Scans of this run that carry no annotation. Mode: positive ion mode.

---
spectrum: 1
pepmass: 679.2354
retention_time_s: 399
m_z: [337.0963, 365.1271, 338.0995, 366.1299, 676.3838, 676.8868]
abundance: [100, 65, 22, 15, 7, 5]

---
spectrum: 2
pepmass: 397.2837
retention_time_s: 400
m_z: [397.2835, 85.0264, 379.3032, 340.2174, 149.0553, 345.1900, 215.0200, 237.1211, 135.1134, 95.0848, 133.9676, 105.0312, 339.2129, 357.2248, 237.2118, 125.0934]
abundance: [100, 12, 6, 5, 4, 4, 4, 4, 4, 4, 4, 3, 3, 2, 2, 2]

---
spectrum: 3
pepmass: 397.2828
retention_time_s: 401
m_z: [397.2826, 339.2118, 357.2224, 340.2142, 85.0266, 187.1106, 375.2275, 376.2332, 149.0114, 121.0997, 167.0176, 231.1347, 149.0587, 130.9992, 273.1303, 321.1976, 105.0318, 341.2191, 379.3099, 287.1453, 97.0623, 259.1162, 327.1783, 358.2238, 395.2262, 149.1302, 237.1193, 231.0768]
abundance: [100, 10, 5, 5, 4, 3, 3, 3, 3, 3, 2, 2, 2, 2, 2, 2, 2, 2, 2, 1, 1, 1, 1, 1, 1, 1, 1, 1]

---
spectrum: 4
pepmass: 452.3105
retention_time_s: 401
m_z: [155.0667, 163.1297, 145.1186, 157.0822, 317.1870, 89.0589, 173.0771, 217.1017, 255.1540, 111.0416, 149.0563, 295.0662, 261.1293, 101.0953, 156.0697, 105.0327, 107.0684, 339.2108, 331.1423, 273.1644, 313.1562, 318.1909, 311.0373, 127.0715, 285.0580, 163.0742, 164.1316]
abundance: [100, 41, 29, 27, 21, 20, 18, 17, 13, 11, 10, 9, 9, 9, 7, 6, 6, 5, 4, 4, 4, 4, 4, 4, 4, 4, 3]

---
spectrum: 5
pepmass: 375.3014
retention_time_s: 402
m_z: [265.2461, 339.2809, 135.1138, 247.2357, 121.0984, 95.0839, 149.1292, 109.0987, 97.0988, 83.0843, 81.0687, 107.0827, 111.1142, 123.1137, 163.1437, 266.2485, 93.0681, 111.0781, 151.1445, 105.0312, 97.0630, 163.0714, 340.2839, 139.1089, 165.1603, 69.0705, 125.0938, 137.1303]
abundance: [100, 59, 57, 57, 54, 44, 33, 32, 29, 27, 25, 20, 18, 15, 15, 14, 13, 11, 10, 9, 9, 9, 8, 8, 8, 8, 8, 7]

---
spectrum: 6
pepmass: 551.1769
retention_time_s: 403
m_z: [149.0561, 105.0311, 150.0594, 193.0809, 362.1188, 163.0712]
abundance: [100, 15, 10, 8, 5, 4]

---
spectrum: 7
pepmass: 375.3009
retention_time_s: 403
m_z: [265.2451, 135.1135, 339.2807, 247.2355, 121.0986, 95.0833, 109.0990, 149.1291, 83.0846, 97.0994, 107.0830, 163.1444, 81.0682, 105.0314, 123.1141, 111.1138, 266.2511, 165.1607, 137.1283, 149.0559, 93.0680, 339.2108, 79.0537, 248.2361, 67.0539, 340.2839, 97.0622, 111.0779]
abundance: [100, 71, 61, 58, 52, 47, 41, 36, 32, 28, 26, 24, 22, 21, 20, 16, 16, 15, 14, 13, 13, 12, 11, 11, 10, 10, 10, 9]

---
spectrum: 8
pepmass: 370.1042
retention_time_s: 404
m_z: [105.0311, 163.0711, 253.0090, 106.0343, 209.0203, 212.9779, 164.0748, 357.0325, 311.0455, 150.9801, 95.0468]
abundance: [100, 50, 13, 8, 6, 5, 4, 4, 4, 4, 3]

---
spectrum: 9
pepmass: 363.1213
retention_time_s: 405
m_z: [105.0313, 163.0713, 215.0174, 164.0747, 106.0347, 197.0069, 178.9973, 243.0933]
abundance: [100, 56, 23, 19, 15, 14, 9, 4]

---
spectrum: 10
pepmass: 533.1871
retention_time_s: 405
m_z: [163.0713, 105.0312, 503.1249, 362.1184, 399.1010, 521.1342, 301.1017, 504.1286, 215.0170, 164.0746, 381.0912, 400.1038, 522.1387, 363.1214, 197.0069, 106.0349, 149.0560, 505.1299, 178.9972, 359.0721, 382.0938, 240.0851, 341.0605, 295.0778, 313.0883]
abundance: [100, 96, 74, 67, 51, 28, 26, 23, 14, 13, 13, 11, 10, 9, 9, 8, 7, 5, 5, 4, 4, 4, 4, 3, 3]

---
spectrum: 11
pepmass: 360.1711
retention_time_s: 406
m_z: [163.0713, 105.0311, 215.0169, 164.0748, 197.0069, 106.0346, 178.9969]
abundance: [100, 94, 10, 9, 6, 6, 3]

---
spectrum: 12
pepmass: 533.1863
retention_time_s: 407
m_z: [163.0711, 105.0310, 503.1243, 362.1177, 399.1007, 301.1013, 521.1339, 504.1274, 215.0168, 381.0908, 164.0743, 149.0560, 400.1032, 197.0068, 363.1208, 522.1370, 106.0345, 505.1301, 319.0405, 178.9972, 240.0849, 249.0904, 382.0939, 359.0685]
abundance: [100, 93, 72, 65, 51, 26, 25, 23, 15, 13, 13, 12, 11, 9, 9, 8, 7, 5, 5, 5, 4, 3, 3, 3]

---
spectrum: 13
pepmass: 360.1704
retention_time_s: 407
m_z: [163.0711, 105.0310, 215.0169, 164.0745, 106.0343, 197.0070]
abundance: [100, 93, 11, 9, 7, 6]

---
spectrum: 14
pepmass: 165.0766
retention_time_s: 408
m_z: [105.0324, 95.0469, 77.0376, 106.0360, 96.0501]
abundance: [100, 30, 24, 14, 3]

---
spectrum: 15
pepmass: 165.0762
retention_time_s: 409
m_z: [105.0323, 95.0470, 77.0373, 106.0356, 96.0504]
abundance: [100, 33, 23, 15, 4]

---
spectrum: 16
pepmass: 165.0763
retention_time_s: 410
m_z: [105.0326, 95.0470, 77.0375, 106.0353, 96.0502]
abundance: [100, 35, 24, 14, 4]

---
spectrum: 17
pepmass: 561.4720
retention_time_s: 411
m_z: [561.4711, 543.4604, 559.3651, 133.0818, 121.0612, 307.2535, 95.0834, 463.3668, 419.3756, 321.2683, 89.0581, 449.3477, 109.0981, 405.3612, 151.1456, 293.2397, 135.1126, 177.1070, 544.4656, 123.1142, 247.1983, 149.0919, 279.2228, 391.3433, 433.3918, 195.1329, 149.1292, 163.0705]
abundance: [100, 13, 11, 11, 11, 9, 9, 8, 7, 7, 7, 7, 7, 7, 6, 6, 6, 5, 5, 5, 5, 5, 4, 4, 4, 4, 4, 4]

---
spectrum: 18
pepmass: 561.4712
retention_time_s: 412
m_z: [561.4708, 133.0819, 307.2544, 543.4628, 89.0577, 419.3766, 121.0617, 321.2682, 95.0832, 405.3597, 293.2383, 463.3658, 109.0988, 247.1985, 177.1075, 544.4628, 559.3656, 391.3492, 449.3495, 123.1129, 151.1441, 124.0782, 165.1598, 435.3347, 279.2245, 165.0870, 477.3842, 420.3800]
abundance: [100, 13, 11, 11, 10, 10, 10, 8, 8, 7, 7, 7, 7, 6, 6, 5, 5, 4, 4, 4, 4, 4, 4, 4, 4, 4, 3, 3]

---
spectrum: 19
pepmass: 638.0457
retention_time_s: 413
m_z: [133.0823, 337.1947, 89.0577, 247.1984, 177.1075, 451.2171, 355.2042, 144.0727, 121.0617, 166.0858, 407.1909, 291.2225, 165.0865, 495.2399, 124.0775, 296.1656, 221.1327, 188.0995, 102.0652, 131.0664, 147.0753, 338.1990, 146.0894, 248.2023, 210.1115, 365.1256, 363.1678, 539.2643]
abundance: [100, 75, 55, 51, 49, 37, 37, 35, 32, 31, 30, 30, 24, 21, 20, 17, 16, 15, 15, 14, 13, 13, 12, 11, 11, 10, 10, 10]

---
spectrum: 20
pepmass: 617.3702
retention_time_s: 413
m_z: [133.0821, 539.9887, 89.0576, 177.1071, 121.0613, 247.1980, 477.9752, 451.2165, 291.2244, 102.0652, 124.0770, 557.9991, 407.1921, 146.0907, 495.2409, 144.0729, 475.9800, 165.0858, 87.0423, 455.9739, 221.1319, 147.0765, 393.9592, 166.0845, 321.2297, 413.9631, 155.0938, 415.9588]
abundance: [100, 75, 68, 55, 55, 46, 29, 27, 26, 25, 24, 24, 24, 19, 18, 18, 17, 16, 16, 14, 14, 14, 12, 11, 11, 11, 10, 10]

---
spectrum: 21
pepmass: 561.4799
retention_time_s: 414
m_z: [561.4803, 133.0840, 89.0589, 121.0636, 543.4707, 247.2025, 177.1101, 307.2598, 419.3829, 321.2747, 95.0844, 293.2427, 124.0797, 109.1004, 451.2215, 102.0664, 405.3655, 407.1979, 463.3706, 147.0783, 449.3565, 544.4725, 81.0694, 165.0880, 291.2267, 433.3983, 135.1147, 495.2474]
abundance: [100, 23, 18, 18, 12, 11, 10, 9, 9, 9, 8, 7, 7, 7, 6, 6, 6, 6, 6, 6, 6, 6, 5, 5, 5, 5, 5, 5]

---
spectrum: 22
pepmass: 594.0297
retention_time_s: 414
m_z: [133.0844, 89.0591, 177.1099, 247.2019, 121.0631, 407.1986, 451.2256, 291.2285, 144.0750, 495.2501, 166.0885, 147.0789, 102.0670, 165.0890, 124.0790, 221.1352, 87.0437, 85.1010, 146.0925, 363.1719, 149.0940, 188.1006, 452.2274, 73.0291, 210.1149, 248.2058]
abundance: [100, 63, 54, 50, 40, 34, 33, 31, 25, 24, 23, 20, 19, 19, 18, 18, 16, 14, 14, 13, 12, 11, 11, 11, 10, 10]

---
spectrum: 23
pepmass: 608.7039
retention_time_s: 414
m_z: [133.0842, 605.4153, 89.0595, 177.1096, 247.2026, 121.0630, 606.4182, 451.2236, 291.2269, 144.0757, 407.1969, 495.2487, 124.0794, 166.0889, 102.0667, 165.0886, 147.0788, 221.1362, 363.1732, 188.1008, 87.0435, 248.2068, 146.0927, 85.1006, 452.2270, 149.0942]
abundance: [100, 65, 60, 53, 49, 40, 34, 33, 31, 30, 29, 24, 22, 21, 18, 18, 16, 16, 15, 13, 12, 11, 10, 10, 10, 8]

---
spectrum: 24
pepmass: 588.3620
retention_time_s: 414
m_z: [133.0842, 89.0589, 121.0637, 247.2023, 177.1098, 451.2233, 407.1989, 102.0668, 291.2280, 124.0792, 147.0787, 144.0747, 495.2501, 165.0887, 87.0435, 146.0930, 363.1716, 80.0548, 73.0285, 166.0883, 85.1007, 221.1352, 539.2780, 248.2064, 155.0982, 122.0650, 149.0933, 131.0690]
abundance: [100, 68, 49, 43, 38, 31, 29, 24, 24, 24, 21, 20, 19, 18, 14, 12, 12, 12, 11, 11, 9, 8, 8, 8, 7, 7, 7, 7]

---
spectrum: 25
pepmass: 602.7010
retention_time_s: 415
m_z: [133.0843, 89.0592, 121.0634, 247.2019, 177.1102, 451.2248, 291.2281, 124.0789, 102.0665, 407.1971, 165.0891, 147.0786, 144.0748, 495.2486, 146.0923, 363.1742, 87.0436, 166.0878, 131.0690, 80.0549, 221.1347, 85.1003, 149.0934, 155.0973, 188.1010, 73.0279, 248.2040, 408.2008]
abundance: [100, 65, 49, 48, 44, 30, 29, 29, 23, 22, 20, 19, 17, 17, 14, 12, 11, 11, 10, 10, 10, 10, 9, 8, 8, 8, 7, 7]

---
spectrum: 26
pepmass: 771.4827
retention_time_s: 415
m_z: [133.0867, 89.0610, 247.2062, 177.1131, 291.2334, 768.9659, 768.4589, 121.0656, 769.4723, 166.0917, 124.0814, 144.0778, 165.0915, 407.2057, 102.0690, 221.1400, 495.2575, 451.2315, 146.0953, 155.1004, 87.0452, 147.0808, 188.1038, 210.1193, 248.2109, 292.2364, 175.0970, 769.9694]
abundance: [100, 55, 49, 44, 44, 39, 38, 25, 24, 19, 18, 17, 16, 16, 16, 15, 13, 13, 13, 12, 12, 11, 11, 10, 9, 9, 9, 9]

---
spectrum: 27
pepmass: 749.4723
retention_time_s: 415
m_z: [133.0868, 247.2066, 177.1132, 746.4437, 89.0610, 291.2327, 746.9493, 121.0657, 747.4554, 144.0780, 124.0819, 165.0915, 166.0917, 147.0808, 451.2317, 155.1000, 146.0950, 102.0686, 407.2059, 221.1390, 495.2570, 292.2362, 248.2104, 188.1041, 87.0457, 131.0712, 747.9555, 149.0957]
abundance: [100, 52, 49, 47, 43, 40, 39, 23, 21, 21, 20, 17, 16, 14, 13, 13, 13, 13, 13, 12, 10, 10, 9, 9, 9, 8, 8, 8]

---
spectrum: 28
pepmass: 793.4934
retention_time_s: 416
m_z: [133.0866, 790.9764, 247.2071, 291.2331, 177.1132, 790.4709, 89.0605, 791.4848, 144.0781, 166.0920, 121.0654, 451.2322, 407.2055, 124.0818, 791.9869, 165.0922, 188.1038, 221.1397, 147.0814, 102.0687, 495.2576, 155.1003, 146.0950, 248.2095, 292.2355, 87.0448, 175.0973, 210.1200]
abundance: [100, 62, 55, 53, 51, 50, 46, 37, 29, 22, 20, 19, 19, 16, 15, 15, 15, 14, 14, 13, 13, 11, 10, 10, 10, 9, 9, 8]

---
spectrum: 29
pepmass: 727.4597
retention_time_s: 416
m_z: [133.0867, 177.1132, 247.2066, 724.4315, 89.0608, 291.2328, 724.9332, 121.0654, 725.4360, 124.0819, 165.0920, 102.0689, 144.0778, 166.0910, 155.0999, 147.0816, 407.2058, 451.2320, 221.1396, 146.0949, 87.0448, 131.0703, 292.2366, 248.2110, 188.1048, 495.2581, 175.0973, 725.9370]
abundance: [100, 51, 50, 49, 49, 46, 39, 27, 22, 21, 19, 18, 15, 15, 15, 13, 13, 13, 13, 12, 10, 10, 10, 10, 10, 9, 8, 7]

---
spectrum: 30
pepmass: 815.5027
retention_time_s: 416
m_z: [815.4935, 133.0867, 812.9923, 247.2067, 177.1129, 291.2332, 812.4829, 89.0608, 813.5019, 144.0778, 166.0912, 451.2321, 407.2057, 221.1401, 121.0649, 147.0814, 188.1043, 165.0908, 124.0811, 292.2356, 495.2585, 102.0684, 155.1008, 87.0445, 131.0704, 248.2095, 210.1190, 242.2836]
abundance: [100, 19, 12, 10, 10, 10, 9, 9, 8, 6, 6, 4, 4, 3, 3, 3, 3, 3, 2, 2, 2, 2, 2, 2, 2, 2, 2, 2]

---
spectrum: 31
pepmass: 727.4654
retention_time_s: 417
m_z: [133.0878, 724.4363, 247.2088, 89.0615, 724.9395, 177.1145, 291.2355, 121.0665, 725.4424, 124.0830, 165.0930, 144.0791, 102.0689, 147.0824, 451.2352, 166.0926, 407.2085, 155.1013, 221.1412, 146.0958, 87.0456, 248.2117, 495.2621, 292.2386, 188.1056, 725.9432, 85.1029, 131.0715]
abundance: [100, 61, 56, 50, 49, 48, 41, 32, 25, 20, 19, 18, 16, 15, 15, 14, 13, 13, 13, 12, 11, 10, 10, 9, 9, 9, 9, 8]

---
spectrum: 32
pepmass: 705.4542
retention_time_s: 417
m_z: [133.0880, 702.4229, 247.2091, 89.0613, 702.9255, 177.1147, 291.2351, 121.0667, 703.4282, 124.0828, 165.0932, 102.0695, 144.0793, 147.0824, 451.2356, 155.1017, 166.0928, 221.1414, 146.0967, 365.1406, 87.0457, 407.2077, 248.2118, 495.2624, 292.2386, 85.1028, 134.0919, 131.0713]
abundance: [100, 65, 57, 49, 46, 43, 41, 29, 24, 20, 19, 17, 16, 14, 14, 13, 13, 12, 12, 11, 10, 10, 10, 9, 9, 7, 7, 6]

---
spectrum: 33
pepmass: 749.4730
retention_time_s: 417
m_z: [133.0876, 746.4497, 746.9531, 247.2090, 89.0614, 177.1141, 291.2354, 747.4574, 121.0662, 144.0789, 166.0929, 451.2357, 165.0927, 124.0824, 147.0826, 407.2085, 102.0694, 221.1412, 495.2620, 155.1017, 747.9585, 146.0959, 188.1054, 248.2121, 87.0459, 292.2395, 210.1193, 175.0996]
abundance: [100, 66, 61, 54, 53, 47, 47, 31, 25, 24, 22, 18, 18, 17, 17, 16, 14, 14, 14, 13, 12, 12, 11, 11, 10, 9, 9, 8]

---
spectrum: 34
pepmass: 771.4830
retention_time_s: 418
m_z: [771.4730, 133.0880, 768.9672, 768.4638, 177.1142, 247.2085, 89.0616, 291.2350, 769.4722, 166.0933, 144.0796, 121.0663, 407.2087, 451.2350, 165.0928, 221.1410, 188.1062, 124.0822, 769.9761, 147.0822, 495.2617, 102.0697, 248.2124, 87.0462, 292.2370, 131.0722, 146.0964, 149.0978]
abundance: [100, 19, 12, 12, 10, 10, 9, 9, 7, 5, 5, 4, 3, 3, 3, 3, 3, 2, 2, 2, 2, 2, 2, 2, 2, 2, 2, 2]

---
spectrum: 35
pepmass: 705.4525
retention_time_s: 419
m_z: [133.0887, 702.4274, 702.9304, 247.2103, 89.0623, 177.1158, 291.2374, 121.0673, 703.4296, 144.0800, 124.0838, 147.0834, 165.0945, 166.0942, 451.2385, 407.2110, 102.0706, 495.2644, 221.1427, 188.1071, 146.0968, 248.2138, 155.1024, 703.9325, 292.2408, 87.0462, 149.0987, 365.1414]
abundance: [100, 94, 66, 57, 55, 51, 45, 33, 33, 22, 20, 19, 18, 18, 18, 16, 16, 13, 12, 11, 11, 11, 11, 11, 10, 10, 9, 9]

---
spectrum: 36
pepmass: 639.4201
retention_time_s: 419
m_z: [133.0888, 636.3870, 636.8885, 247.2101, 89.0620, 177.1155, 121.0673, 637.3906, 291.2361, 165.0941, 124.0838, 147.0833, 102.0703, 144.0804, 166.0941, 451.2388, 155.1022, 146.0964, 407.2112, 248.2136, 87.0460, 637.8915, 221.1424, 495.2661, 85.1038, 292.2407, 188.1063, 131.0734]
abundance: [100, 100, 74, 57, 50, 47, 43, 35, 32, 23, 21, 19, 19, 15, 14, 13, 13, 12, 12, 12, 12, 11, 11, 11, 9, 8, 8, 7]

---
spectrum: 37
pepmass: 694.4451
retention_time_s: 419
m_z: [133.0888, 247.2102, 89.0618, 291.2373, 177.1159, 451.2385, 407.2118, 144.0803, 495.2659, 166.0939, 121.0674, 669.3900, 165.0941, 691.4113, 87.0461, 147.0836, 221.1423, 292.2408, 188.1063, 669.8947, 363.1860, 85.1036, 149.0995, 248.2128, 496.2719, 691.9162, 408.2173, 539.2945]
abundance: [100, 61, 59, 52, 50, 36, 31, 27, 25, 25, 24, 21, 18, 17, 16, 15, 14, 14, 12, 12, 12, 11, 11, 11, 10, 9, 8, 8]

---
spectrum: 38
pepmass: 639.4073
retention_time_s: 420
m_z: [636.3869, 133.0889, 636.8874, 247.2100, 89.0620, 121.0670, 177.1158, 637.3904, 291.2372, 144.0801, 451.2386, 102.0699, 147.0833, 124.0839, 407.2121, 165.0943, 166.0942, 495.2663, 637.8895, 85.1034, 149.0988, 248.2139, 87.0466, 292.2418, 221.1428, 155.1029, 146.0973, 73.0309]
abundance: [100, 73, 65, 44, 43, 35, 32, 31, 27, 17, 17, 14, 14, 14, 14, 13, 12, 9, 9, 9, 9, 9, 9, 7, 7, 6, 6, 6]

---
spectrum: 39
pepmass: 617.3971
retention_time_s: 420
m_z: [614.3729, 133.0887, 614.8745, 247.2099, 89.0619, 121.0671, 615.3762, 177.1159, 291.2373, 540.0156, 165.0946, 407.2120, 124.0835, 144.0799, 147.0832, 451.2390, 102.0699, 166.0949, 615.8771, 558.0266, 477.9969, 149.0989, 248.2140, 495.2655, 155.1015, 87.0460, 221.1433, 85.1030]
abundance: [100, 65, 61, 39, 38, 33, 28, 28, 24, 23, 15, 14, 13, 12, 12, 12, 12, 10, 10, 9, 9, 8, 8, 8, 7, 7, 6, 6]

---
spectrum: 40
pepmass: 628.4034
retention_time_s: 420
m_z: [133.0889, 247.2101, 89.0621, 177.1156, 291.2375, 451.2390, 407.2109, 121.0672, 495.2652, 147.0835, 144.0800, 165.0938, 166.0933, 603.3500, 363.1837, 149.0985, 87.0464, 625.3715, 248.2147, 221.1425, 452.2413, 85.1040, 539.2941, 292.2408, 131.0727, 163.1144, 135.0830, 603.8537]
abundance: [100, 84, 68, 54, 52, 49, 45, 37, 32, 26, 25, 20, 17, 16, 16, 15, 15, 14, 13, 12, 12, 12, 11, 10, 10, 10, 9, 9]

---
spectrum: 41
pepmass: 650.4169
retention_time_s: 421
m_z: [133.0885, 247.2108, 89.0619, 177.1155, 291.2373, 337.1108, 451.2377, 121.0671, 407.2111, 144.0801, 495.2668, 166.0941, 625.3640, 147.0839, 165.0948, 647.3850, 149.0990, 363.1842, 221.1431, 339.2962, 131.0730, 625.8707, 248.2132, 85.1033, 539.2916, 124.0837, 408.2121, 452.2435]
abundance: [100, 67, 63, 50, 41, 38, 37, 35, 32, 28, 23, 21, 20, 19, 17, 16, 15, 14, 14, 13, 13, 12, 12, 12, 11, 11, 11, 11]

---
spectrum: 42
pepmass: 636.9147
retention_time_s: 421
m_z: [133.0886, 247.2101, 89.0619, 177.1158, 291.2364, 121.0674, 144.0805, 407.2124, 147.0832, 166.0943, 451.2387, 165.0942, 495.2632, 124.0832, 102.0698, 248.2129, 221.1417, 87.0459, 188.1072, 149.0981, 131.0727, 363.1853, 155.1026, 85.1033, 135.0838, 539.2924, 292.2392, 175.0997]
abundance: [100, 61, 60, 45, 41, 40, 27, 21, 21, 21, 18, 18, 15, 15, 13, 12, 12, 10, 10, 10, 10, 8, 8, 8, 7, 7, 7, 6]

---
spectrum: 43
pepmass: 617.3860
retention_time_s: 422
m_z: [617.3798, 614.3710, 614.8723, 133.0884, 540.0140, 247.2091, 89.0617, 177.1152, 615.3734, 319.2300, 121.0667, 291.2352, 144.0796, 558.0269, 407.2106, 147.0832, 165.0943, 477.9978, 451.2353, 495.2635, 102.0697, 166.0934, 124.0828, 248.2127, 149.0984, 455.9918, 221.1426, 476.0018]
abundance: [100, 15, 11, 9, 7, 7, 6, 6, 5, 5, 5, 4, 3, 3, 3, 2, 2, 2, 2, 2, 2, 2, 2, 2, 1, 1, 1, 1]

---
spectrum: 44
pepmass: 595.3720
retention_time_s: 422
m_z: [595.3666, 592.3583, 592.8597, 133.0882, 247.2094, 89.0618, 121.0673, 593.3610, 177.1152, 291.2354, 165.0938, 451.2365, 147.0822, 407.2087, 144.0794, 124.0831, 166.0934, 85.1029, 495.2640, 102.0698, 248.2132, 149.0974, 221.1411, 593.8641, 87.0468, 155.1034, 363.1828, 163.1146]
abundance: [100, 14, 9, 9, 6, 5, 5, 5, 4, 3, 2, 2, 2, 2, 2, 2, 2, 2, 2, 2, 1, 1, 1, 1, 1, 1, 1, 1]

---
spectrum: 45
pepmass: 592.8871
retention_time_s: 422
m_z: [133.0884, 247.2095, 89.0620, 121.0670, 177.1152, 291.2357, 144.0797, 407.2102, 165.0941, 147.0823, 451.2367, 166.0933, 495.2650, 85.1033, 149.0977, 102.0700, 124.0831, 221.1415, 279.2365, 363.1823, 248.2137, 188.1075, 155.1029, 589.4025, 87.0460, 292.2382, 146.0962, 163.1153]
abundance: [100, 65, 63, 54, 45, 36, 31, 27, 27, 24, 24, 22, 18, 15, 15, 15, 13, 12, 11, 11, 11, 10, 9, 9, 9, 9, 8, 8]

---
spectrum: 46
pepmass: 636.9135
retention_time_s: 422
m_z: [133.0883, 89.0616, 247.2086, 177.1149, 121.0668, 337.1096, 291.2366, 165.0936, 144.0800, 147.0831, 451.2376, 166.0934, 407.2082, 149.0987, 124.0833, 102.0694, 495.2630, 221.1423, 85.1032, 188.1056, 292.2390, 633.4279, 248.2119, 338.1115, 87.0453, 131.0717, 363.1847, 135.0824]
abundance: [100, 64, 59, 53, 46, 39, 37, 29, 27, 24, 24, 23, 22, 20, 19, 18, 16, 13, 12, 12, 12, 11, 11, 11, 11, 10, 10, 10]

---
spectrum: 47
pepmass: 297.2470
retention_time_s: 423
m_z: [169.1252, 95.0875, 155.1459, 81.0721, 109.1036, 135.1191, 170.1284, 93.0718, 107.0883, 127.1144, 279.2375, 67.0567, 79.0565, 121.1033, 181.1605, 91.0562, 123.1186, 137.1349, 251.2426, 177.0623, 119.0878, 261.2239, 105.0735, 113.0606, 153.1306, 168.0570, 147.1194, 169.1602]
abundance: [100, 44, 26, 25, 23, 15, 11, 11, 9, 9, 8, 8, 8, 7, 6, 6, 6, 6, 5, 5, 5, 5, 5, 5, 4, 4, 4, 4]

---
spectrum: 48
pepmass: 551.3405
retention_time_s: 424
m_z: [551.3398, 548.3322, 548.8328, 133.0886, 121.0670, 549.3345, 247.2099, 89.0615, 313.2783, 177.1142, 451.2386, 165.0935, 407.2114, 291.2371, 147.0827, 166.0940, 85.1033, 495.2647, 102.0704, 149.0974, 144.0788, 131.0721, 549.8318, 539.2928, 221.1420, 124.0842, 549.6613, 248.2122]
abundance: [100, 15, 11, 10, 8, 6, 6, 6, 5, 4, 3, 2, 2, 2, 2, 2, 2, 2, 2, 2, 2, 2, 1, 1, 1, 1, 1, 1]

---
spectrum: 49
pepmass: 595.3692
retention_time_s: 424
m_z: [595.3660, 592.3571, 133.0880, 592.8588, 89.0618, 121.0662, 247.2091, 177.1149, 593.3600, 451.2369, 291.2357, 144.0796, 165.0935, 147.0824, 407.2109, 124.0829, 279.2341, 149.0977, 166.0930, 593.8599, 495.2640, 183.1406, 102.0697, 248.2115, 135.0823, 297.2462, 363.1830, 221.1411]
abundance: [100, 11, 11, 8, 7, 5, 5, 5, 4, 3, 3, 3, 3, 3, 3, 2, 2, 2, 2, 2, 2, 2, 1, 1, 1, 1, 1, 1]

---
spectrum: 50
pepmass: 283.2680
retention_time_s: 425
m_z: [135.1198, 121.1029, 97.1037, 95.0876, 107.0877, 83.0876, 149.1357, 93.0725, 97.0667, 81.0723, 163.1512, 69.0723, 109.1033, 139.1143, 79.0559, 111.0833, 125.0981, 153.1316, 177.1677, 123.1192, 247.2462, 191.1827, 167.1460, 111.1200, 83.0516, 67.0570, 91.0553, 71.0884]
abundance: [100, 80, 77, 72, 71, 66, 66, 57, 55, 52, 49, 43, 41, 40, 38, 38, 30, 29, 28, 24, 23, 20, 17, 16, 14, 14, 11, 10]

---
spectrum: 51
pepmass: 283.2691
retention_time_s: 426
m_z: [135.1196, 121.1039, 107.0881, 83.0880, 95.0880, 93.0723, 97.1036, 149.1357, 97.0672, 81.0726, 109.1037, 69.0728, 139.1146, 163.1518, 79.0567, 111.0830, 125.0989, 153.1304, 177.1674, 247.2474, 111.1194, 167.1470, 123.1199, 191.1835, 91.0570, 83.0518, 85.1035, 71.0886]
abundance: [100, 86, 80, 77, 75, 74, 64, 63, 56, 51, 46, 43, 35, 35, 32, 32, 30, 26, 23, 19, 19, 17, 17, 15, 12, 12, 12, 11]

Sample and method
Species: Homo sapiens
Acquired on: maXis
Preparation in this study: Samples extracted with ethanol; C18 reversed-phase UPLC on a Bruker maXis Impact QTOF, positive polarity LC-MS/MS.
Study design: Untargeted metabolomics of late preterm infants sampled at three body sites: skin, oral cavity and stool. The design compares the metabolite profiles of the body sites, with solvent and swab blanks and standard mixes as controls.
This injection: clinical group: healthy late preterm infant; material: feces; method: C18 RP-UPLC maXis Impact positive mode
Keywords: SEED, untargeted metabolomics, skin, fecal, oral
